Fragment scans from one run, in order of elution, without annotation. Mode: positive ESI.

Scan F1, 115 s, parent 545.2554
# Faint, up to 15%
86.0962	133.0603	157.0594	201.1220	203.0650	213.0874	215.1367	231.0990	244.1296	318.1233
# Intense, over 50%
230.1125

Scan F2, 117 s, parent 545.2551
# Faint, up to 15%
84.0454	86.0965	133.0603	138.0539	155.0815	157.0624	175.0682	183.1485	201.1227	203.0662	211.1405	213.0857	215.1388	231.0996	244.1322
# Intense, over 50%
230.1128

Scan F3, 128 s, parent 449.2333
# Faint, up to 15%
84.9616	101.0736	104.0508	111.0718	154.0544	179.0757	217.0806	217.1363	245.1146	276.1927	326.1643	341.2357
# Moderate, 15 to 50%
129.1021	167.0766	169.0940	171.0759	173.1245	189.0859	215.1342	233.1536	268.1579
# Intense, over 50%
279.1321

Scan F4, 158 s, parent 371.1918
# Faint, up to 15%
84.0799	114.0908	129.1011	155.0810	231.1167
# Moderate, 15 to 50%
133.0600	213.0866
# Intense, over 50%
230.1127

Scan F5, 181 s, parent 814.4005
# Faint, up to 15%
217.1346	229.1547	245.1279
# Moderate, 15 to 50%
263.1400	361.1959
# Intense, over 50%
360.1932

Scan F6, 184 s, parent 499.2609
# Faint, up to 15%
129.1012	181.0977	286.1791	318.1571	347.1548
# Moderate, 15 to 50%
110.0713	120.0804	136.0759	155.0922	169.1344	183.1487	187.1084	191.0822	197.1287	266.1257	446.2164	475.2137
# Intense, over 50%
217.1192	314.1714	346.1518	363.1781	474.2115

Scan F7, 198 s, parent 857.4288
# Faint, up to 15%
155.0813	229.1541	256.1291	285.1250	314.1704	398.2106	468.2797	497.2774	498.2195	554.3344	610.3167	611.3052	645.3333	710.3730
# Moderate, 15 to 50%
369.2127	496.2749	553.3337	644.3309	857.4286
# Intense, over 50%
284.1240	397.2079	643.3287

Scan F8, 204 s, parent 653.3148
# Faint, up to 15%
120.0801	171.0897	200.1390	214.1189	217.1199	244.1297	296.1577	308.1971	314.1713
# Moderate, 15 to 50%
183.1497	195.1136	211.1440	227.1034	229.1551	296.1245	324.1555	330.2022	358.1974	428.2596	456.2528
# Intense, over 50%
427.2552	455.2499

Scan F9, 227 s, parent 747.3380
# Faint, up to 15%
129.1026	147.1125	226.1547	232.0631	245.1687	329.1165	358.1133
# Moderate, 15 to 50%
357.1113
# Intense, over 50%
244.1660	747.3383

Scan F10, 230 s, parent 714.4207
# Moderate, 15 to 50%
169.1326	171.1480	183.1481	197.1290	199.1421	211.1441	229.1538	255.1528	263.1415	308.1985	354.2217	360.1904	425.2940	453.2870	565.3687
# Intense, over 50%
155.0810	226.1542	254.1497	325.2231	353.2169	424.2901	452.2855

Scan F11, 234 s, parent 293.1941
# Faint, up to 15%
114.0905	115.0078	120.0791	139.0421	153.0605	157.0529	171.0693	194.1235	195.0920	202.1262	207.0896	213.0999	231.1116	239.1065	257.1185
# Moderate, 15 to 50%
175.0625	189.0817	193.1227	194.0846	248.1168
# Intense, over 50%
212.0966	230.1067

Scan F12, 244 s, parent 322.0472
# Faint, up to 15%
120.0809	152.9953	153.9793	167.0145	183.0074	186.0073	197.9742	200.9722	201.0176	215.0337	216.0197	279.0192	309.0360
# Moderate, 15 to 50%
227.9841	230.0012	245.9957	248.0101	322.0476
# Intense, over 50%
260.0100	278.0210	290.0207	308.0319

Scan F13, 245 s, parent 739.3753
# Faint, up to 15%
116.0693	169.1326	197.1273	327.2085	368.1704	396.1656	596.3159
# Moderate, 15 to 50%
201.1371	213.1221	229.1533	257.1277	274.0977	301.0915	386.1817	415.1805	624.3110	739.3761
# Intense, over 50%
183.1489	211.1441	273.0973	326.2065	414.1772

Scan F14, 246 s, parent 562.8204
# Moderate, 15 to 50%
187.1427	195.1129	199.1437	215.1393	229.1549	345.1839	358.2117	456.2692	472.2883	486.2691	555.3282
# Intense, over 50%
120.0810	171.1493	199.1078	217.1338	227.1019	229.1179	245.1276	342.1800	344.1808	427.2685	455.2649

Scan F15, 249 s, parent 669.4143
# Faint, up to 15%
86.0958	136.0751	215.1376	244.1298	245.1854
# Moderate, 15 to 50%
120.0808	169.1333	197.1283	211.1445	217.1319	229.1177	229.1536	230.1157	263.1382	310.2125	326.1712	326.2045	361.1925	441.3044	622.0293
# Intense, over 50%
201.1225	360.1902

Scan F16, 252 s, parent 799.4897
# Moderate, 15 to 50%
116.0704	197.1291	213.0863	215.1375	230.1112	245.1257	296.1602	367.1962
# Intense, over 50%
183.1495	211.1451	229.1156	229.1557	243.1332	244.1285	263.1377	314.1714	326.2065	360.1908	362.1808	385.2070	475.2669	498.2905

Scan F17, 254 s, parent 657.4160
# Faint, up to 15%
186.1282	202.1258	215.1367	229.1524	230.1185	243.1340	245.1852	298.2107	314.2070	326.2057	385.2426	526.3193
# Moderate, 15 to 50%
86.0964	157.1330	185.1281	300.1537	343.2047	414.2414
# Intense, over 50%
201.1231	229.1176	342.2009	413.2380

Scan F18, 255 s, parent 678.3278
# Faint, up to 15%
120.0793	173.0546	199.1797	211.1429	226.1182	227.1732	229.1529	240.1337	258.1432	279.1685	326.2073	353.2150	354.2017	400.2235	484.3102	512.3056
# Moderate, 15 to 50%
86.0954	136.0748	287.1416	371.2270	399.2219
# Intense, over 50%
286.1389

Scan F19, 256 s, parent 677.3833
# Faint, up to 15%
120.0804	136.0748	173.0551	200.1798	211.1420	227.1746	229.1546	240.1323	244.1275	279.1687	287.1409	326.2063	353.2153	400.2238	484.3103	512.3052
# Moderate, 15 to 50%
86.0957	199.1795	258.1432	371.2268	399.2227
# Intense, over 50%
286.1385

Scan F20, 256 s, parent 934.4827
# Faint, up to 15%
229.1172	360.1910	371.1897	401.1633	554.2792
# Moderate, 15 to 50%
229.1525	244.1284	272.1243	314.1704	327.2093	486.2183	487.2228	500.2310	553.3306	554.3340	571.3057	600.3010	712.3829	713.3869	934.4852
# Intense, over 50%
326.2056	599.3013

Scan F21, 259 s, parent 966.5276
# Faint, up to 15%
263.1386	381.2112	409.2074	480.2798	509.2785	607.3431
# Moderate, 15 to 50%
361.1942	508.2756
# Intense, over 50%
360.1913

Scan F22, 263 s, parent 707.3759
# Faint, up to 15%
132.0805	132.1014	176.0889	197.1281	217.0974	243.1331	346.1387	374.2270	576.2793
# Moderate, 15 to 50%
120.0806	130.0651	159.0919	187.0867	215.1386	307.1617	316.1286	335.1564	464.1995
# Intense, over 50%
175.0866	306.1594	334.1539	463.1969

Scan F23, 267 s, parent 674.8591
# Moderate, 15 to 50%
86.0969	102.0549	213.1186	213.1552	215.1360	233.1663	244.1276	255.1512	274.1503	283.1447	326.2038	360.1897
# Intense, over 50%
116.0678	120.0808	129.1008	132.1018	155.0804	183.1512	189.1222	211.1481	229.1552	232.0700

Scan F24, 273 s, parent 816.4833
# Faint, up to 15%
211.1428	282.2156	354.1636	554.3925	686.3928
# Moderate, 15 to 50%
120.0794	198.1311	245.1852	263.1013	376.1844	442.3066	459.2207	473.2399	544.3098	573.3067	685.3887	816.4809
# Intense, over 50%
169.1332	197.1280	310.2108	441.3056	572.3062

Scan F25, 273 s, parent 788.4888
# Faint, up to 15%
185.1638	424.2955	511.3322	605.4012
# Moderate, 15 to 50%
201.1214	212.1473	213.1575	229.1545	282.2181	311.2146	411.2594	423.2979	492.3172	493.3196	588.3731	589.3744	623.4113
# Intense, over 50%
183.1479	211.1437	298.1760	310.2127	510.3258

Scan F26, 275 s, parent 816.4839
# Moderate, 15 to 50%
129.1015	136.0750	183.1486	230.1120	263.0990	263.1371	302.1354	310.2118	315.1780	324.2286	360.1900	365.2131	376.1836	441.3026	459.2148	572.3049	685.3808	793.4161
# Intense, over 50%
169.1297	197.1281	211.1445	229.1520

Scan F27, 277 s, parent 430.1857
# Moderate, 15 to 50%
106.0701	130.0656	144.0452	233.1392	237.1254	250.1125	271.1248	272.1344	294.1217	300.1378	301.1403	307.0983	324.1358	345.6651	358.6648	372.6655	382.1791	394.6936	395.2020
# Intense, over 50%
310.1493	394.1920	430.1853

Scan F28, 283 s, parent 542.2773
# Moderate, 15 to 50%
120.0807	138.1270	155.0819	183.1461	187.1059	227.1163	233.1358	245.1258	252.1352	253.1367	284.1565	285.1953	312.1534	337.2219	367.1673	427.2581	475.2158
# Intense, over 50%
116.0705	136.0738	213.0861	217.1337	229.1523

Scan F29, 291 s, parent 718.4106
# Faint, up to 15%
86.0970	116.0667	129.1044	136.0723	144.0644	195.1131	215.1371	227.0949	259.1017	320.1989	328.2134	341.1810	366.2156	394.2117	462.2720	622.0225
# Moderate, 15 to 50%
229.1548	252.1344	327.2118	393.2115
# Intense, over 50%
326.2054	365.2146

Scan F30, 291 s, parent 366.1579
# Faint, up to 15%
99.0429	110.0706	134.0452	139.0155	143.0165	157.0618	165.0237	167.0897	183.0497	195.0545	210.0641	212.0422	224.9605	251.1706	261.1328	303.1208	307.1605	332.0549	342.2598
# Moderate, 15 to 50%
194.0479	250.1107
# Intense, over 50%
182.0488

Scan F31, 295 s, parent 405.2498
# Faint, up to 15%
130.0852	159.1012	164.0713	181.1297	181.1485	192.1386	212.0873	213.1064	215.0515	215.1226	216.1227	232.1302	240.0365	248.1147	257.0707	275.0931	304.1391	334.1118	394.1475
# Moderate, 15 to 50%
120.0793	177.0903
# Intense, over 50%
214.1197

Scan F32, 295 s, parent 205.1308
# Faint, up to 15%
79.0558	103.0530	104.0577	106.0726	115.9661
# Intense, over 50%
105.0688

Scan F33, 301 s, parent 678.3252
# Faint, up to 15%
86.0956	116.0685	129.1029	147.0756	176.0797	183.1794	201.1228	212.1487	229.1552	230.0528	252.1765	258.0521	309.1375	354.1221	450.1771	598.3304
# Moderate, 15 to 50%
183.1489	326.1312	326.2051	353.1245
# Intense, over 50%
211.1436	325.1291

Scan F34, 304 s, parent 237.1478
# Faint, up to 15%
80.0491	94.0649	96.0783	105.0713	106.0639	108.0812	117.0706	119.0468	121.0895	149.0824	150.1284	179.1306	193.0340
# Moderate, 15 to 50%
109.0640	136.1107	148.0752
# Intense, over 50%
178.1217

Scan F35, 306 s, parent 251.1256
# Faint, up to 15%
82.9780	87.0439	92.0497	98.9902	101.0561	107.0468	122.0286	123.0882	124.9686	136.0619	143.0593	144.9796	165.0735	179.0703	181.1618	194.0749	229.0756
# Moderate, 15 to 50%
130.0616	192.0672	221.0731
# Intense, over 50%
130.0283	249.0650

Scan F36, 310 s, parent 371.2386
# Faint, up to 15%
54.0063	110.0832	112.0840	120.0798	127.0842	178.0593	183.0890	188.0472	206.0540	224.9814	225.0381	232.9268	244.7261	249.8242	267.1277	273.1362	297.9950	310.0855	330.1932	369.2929
# Moderate, 15 to 50%
329.1915
# Intense, over 50%
371.2402

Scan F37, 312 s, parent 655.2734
# Faint, up to 15%
132.9796	185.1630	188.0650	189.1297	209.0915	227.1034	229.1520	268.1253	277.1180	314.0606	342.1417	390.1209	482.0239	510.1434	549.5131	557.2192	561.2430	596.2718	597.2697	636.2673	646.4916
# Intense, over 50%
655.2737

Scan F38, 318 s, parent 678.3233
# Faint, up to 15%
184.1517	212.1470	229.1548	240.0379	327.1367	327.2114	354.1285	450.1784
# Moderate, 15 to 50%
116.0703	258.0513	326.1331	326.2063
# Intense, over 50%
183.1489	211.1431	325.1282	353.1232

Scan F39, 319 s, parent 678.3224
# Faint, up to 15%
117.0733	129.1026	184.1508	212.1455	229.1540	240.0408	298.1394	326.1308	327.2068	354.1260	450.1763	451.1758
# Moderate, 15 to 50%
116.0701	258.0509	326.2073
# Intense, over 50%
183.1484	211.1436	325.1285	353.1243

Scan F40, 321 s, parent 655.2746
# Faint, up to 15%
101.0577	116.0802	129.1293	162.2027	166.0916	171.1169	211.1517	214.0558	314.1592	337.9672	360.1897	360.2223	381.4457	383.7202	433.4852	451.2528	522.6964	563.2413	611.2719	652.3971	652.4387
# Intense, over 50%
655.2717

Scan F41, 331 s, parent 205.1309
# Faint, up to 15%
103.0557	119.0278	125.0131	131.9750	132.0888	145.0993	193.1197
# Moderate, 15 to 50%
105.0702	107.0468	115.0528	117.0693	121.0627	131.0472	141.0685	142.0767	145.0630	147.0763	159.0796	175.1130	202.9974
# Intense, over 50%
146.0714	161.0952

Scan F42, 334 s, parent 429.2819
# Faint, up to 15%
87.0466	97.0986	107.0859	125.9885	152.0748	166.9457	172.0948	186.1318	188.1442	212.0914	214.0951	240.0853	245.0339	249.1177	286.2016	293.0620	313.0889	314.1027	387.2336	399.7157	427.3623
# Intense, over 50%
429.2812

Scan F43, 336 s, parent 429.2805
# Faint, up to 15%
84.0844	85.0826	91.0588	135.1129	172.0985	174.0596	178.1220	185.0080	190.1040	193.1750	199.0383	209.1230	212.1018	217.1584	313.1994	361.9786	385.1550	387.2350	388.2462	427.2953	427.3372
# Intense, over 50%
429.2818

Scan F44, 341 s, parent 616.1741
# Faint, up to 15%
110.0694	142.0791	168.1112	208.0237	214.1605	244.1275	257.1058	313.1136	395.8148	407.1459	455.9803	491.1040	519.5925	556.1718	559.1727	606.5776	613.3386	614.1750	614.3447
# Moderate, 15 to 50%
557.1627	558.1660
# Intense, over 50%
616.1761

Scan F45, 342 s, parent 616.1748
# Faint, up to 15%
143.0880	158.0775	169.0999	183.1564	186.1265	235.0776	250.8968	324.9506	477.9847	491.1528	498.1452	531.5412	557.2349	559.1739	599.1818	601.1671	613.3388	614.1799	614.3491
# Moderate, 15 to 50%
557.1622	558.1656
# Intense, over 50%
616.1745

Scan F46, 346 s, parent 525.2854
# Faint, up to 15%
110.0694	136.0759	172.0995	175.0474	223.0933	231.0627	279.7116	280.9497	291.1596	311.9821	334.0575	335.1338	341.2274	345.1676	353.1794	356.3919	365.0562	372.6532	411.0216	490.8927	510.8260
# Intense, over 50%
525.2864

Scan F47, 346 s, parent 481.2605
# Faint, up to 15%
108.8665	110.0707	119.0604	123.1201	130.0911	155.0604	172.0972	182.9294	187.0007	187.0931	195.0667	206.0872	223.1545	225.0769	240.8205	244.0300	252.0441	287.8114	318.9797	357.1804	402.6501
# Intense, over 50%
481.2610

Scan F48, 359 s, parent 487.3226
# Faint, up to 15%
91.0541	110.0707	129.1072	130.1115	149.0067	157.0145	158.0811	187.9015	204.0575	211.1348	273.1284	292.1678	309.1933	321.9581	356.0708	374.1089	388.4775	389.2029	399.2390	415.7218	445.2717
# Intense, over 50%
487.3228

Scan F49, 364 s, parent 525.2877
# Faint, up to 15%
95.0626	130.0486	133.1011	154.0300	155.0803	159.1013	184.8432	233.1645	248.9955	249.1461	251.0479	297.1807	299.1644	313.3565	315.1843	327.1040	348.8409	352.4179	383.0237	485.2980	523.2921
# Intense, over 50%
525.2870

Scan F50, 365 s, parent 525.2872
# Faint, up to 15%
115.0731	129.1022	139.0930	172.0953	197.9982	210.1736	213.0102	227.1813	260.1781	294.1180	297.1879	313.1466	315.1849	333.1861	356.1781	380.1851	383.1714	386.1851	415.8070	436.3083	440.0156
# Intense, over 50%
525.2855

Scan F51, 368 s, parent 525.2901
# Faint, up to 15%
96.0867	130.0822	131.0838	140.8781	148.8710	172.0992	175.1175	186.9192	215.0692	223.1293	232.1215	233.1432	241.0952	267.1628	287.9801	324.0124	327.1867	353.0713	400.7245	474.7024
# Moderate, 15 to 50%
297.1854
# Intense, over 50%
525.2873

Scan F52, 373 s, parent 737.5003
# Faint, up to 15%
96.0400	123.0452	158.0800	224.8176	227.0495	229.0818	254.1282	262.9394	279.1701	318.8343	329.1673	337.2296	344.1898	417.0687	461.0941	480.9856	494.5905	504.6630	586.0750	665.2916	713.6478
# Intense, over 50%
737.4996

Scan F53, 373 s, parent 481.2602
# Faint, up to 15%
116.0796	120.0799	125.1110	128.0721	130.1070	160.9849	161.1009	172.0975	177.0043	196.0007	203.0877	209.1146	210.0959	226.9118	289.1005	323.2112	337.1091	341.2275	360.1696	372.6572	397.1053
# Intense, over 50%
481.2602

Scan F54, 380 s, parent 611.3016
# Faint, up to 15%
295.0544	306.1257	320.0929	333.1067	335.1495	336.1187	351.1226	352.1284	353.1251	363.1216	388.0526	441.1208	498.1803	557.2426
# Moderate, 15 to 50%
387.0519	444.1166	500.1784	556.2421	611.2991
# Intense, over 50%
443.1161	499.1771	555.2379

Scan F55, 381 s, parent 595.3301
# Faint, up to 15%
297.0998	318.1453	323.1566	337.1602	483.2020	539.2649	540.2714
# Moderate, 15 to 50%
336.1563	354.1650	595.3290
# Intense, over 50%
317.1418	335.1526	353.1623

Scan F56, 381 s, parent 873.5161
# Faint, up to 15%
317.1413	336.1564	354.1632	540.2693	597.3337
# Moderate, 15 to 50%
335.1523	353.1640	539.2672	596.3322
# Intense, over 50%
595.3306

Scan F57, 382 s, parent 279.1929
# Faint, up to 15%
81.0680	91.0570	107.0511	128.0607	155.0333	156.0994	161.1161	168.0315	172.1014	192.0964	226.0891	235.1264	260.9740	264.1692
# Moderate, 15 to 50%
117.0411	147.0417	181.1058	185.1326	189.0614	263.1633	279.1922
# Intense, over 50%
196.0613

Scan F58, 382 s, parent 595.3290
# Faint, up to 15%
105.0735	118.0519	155.0828	172.0966	279.1840	301.1726	315.1967	323.1578	326.1844	327.1926	337.1563	338.1136	354.1678	355.1635	539.2628	540.2766
# Moderate, 15 to 50%
318.1492	336.1552	595.3311
# Intense, over 50%
317.1422	335.1507	353.1626

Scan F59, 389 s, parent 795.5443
# Faint, up to 15%
102.0533	104.0551	164.9306	335.9931	344.0458	364.9612	406.0958	447.1410	459.7460	470.2993	502.3879	503.9039	511.5316	523.6240	527.5842	539.2819	552.7050	625.0953	713.9183	729.9413	730.9316
# Intense, over 50%
795.5425

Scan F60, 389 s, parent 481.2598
# Faint, up to 15%
95.0742	137.0957	147.0840	156.0397	172.0956	174.0861	212.0981	212.1291	229.0774	254.1035	260.9642	262.1537	269.8303	281.1890	301.1307	322.9648	338.0163	359.2421	373.1368	435.0386	460.5178
# Intense, over 50%
481.2612

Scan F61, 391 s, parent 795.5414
# Faint, up to 15%
84.0425	102.0673	105.0225	135.0020	136.0619	187.2344	282.1169	365.2497	431.0261	452.9559	466.4102	468.5462	469.5063	518.1208	538.1559	550.0535	578.9070	604.5377	633.3821	685.2081	725.9718
# Intense, over 50%
795.5405

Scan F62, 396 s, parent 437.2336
# Faint, up to 15%
105.0307	112.8978	131.0110	136.9346	147.1322	149.0393	172.1013	184.0253	184.1197	198.0627	204.1173	217.0766	238.0923	252.1231	274.1447	333.0956	367.1483	368.1735	370.1481	375.0614	379.2137
# Intense, over 50%
437.2336

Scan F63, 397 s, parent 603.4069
# Faint, up to 15%
84.0444	120.0799	133.0874	159.0863	169.0611	193.1171	196.0396	211.0391	255.1134	262.8494	307.2140	343.2132	365.1057	367.7159	404.0436	415.1143	442.7051	465.8656	466.9474	477.8084	485.4075
# Intense, over 50%
603.4044

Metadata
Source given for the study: environmental samples
Acquired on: maXis
Preparation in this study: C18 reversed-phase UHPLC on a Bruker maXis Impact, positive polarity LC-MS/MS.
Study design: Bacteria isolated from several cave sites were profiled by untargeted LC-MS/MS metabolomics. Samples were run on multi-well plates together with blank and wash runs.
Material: bacterial isolate
Setting: cave
Data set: Cave Bacteria Metabolic Profiling
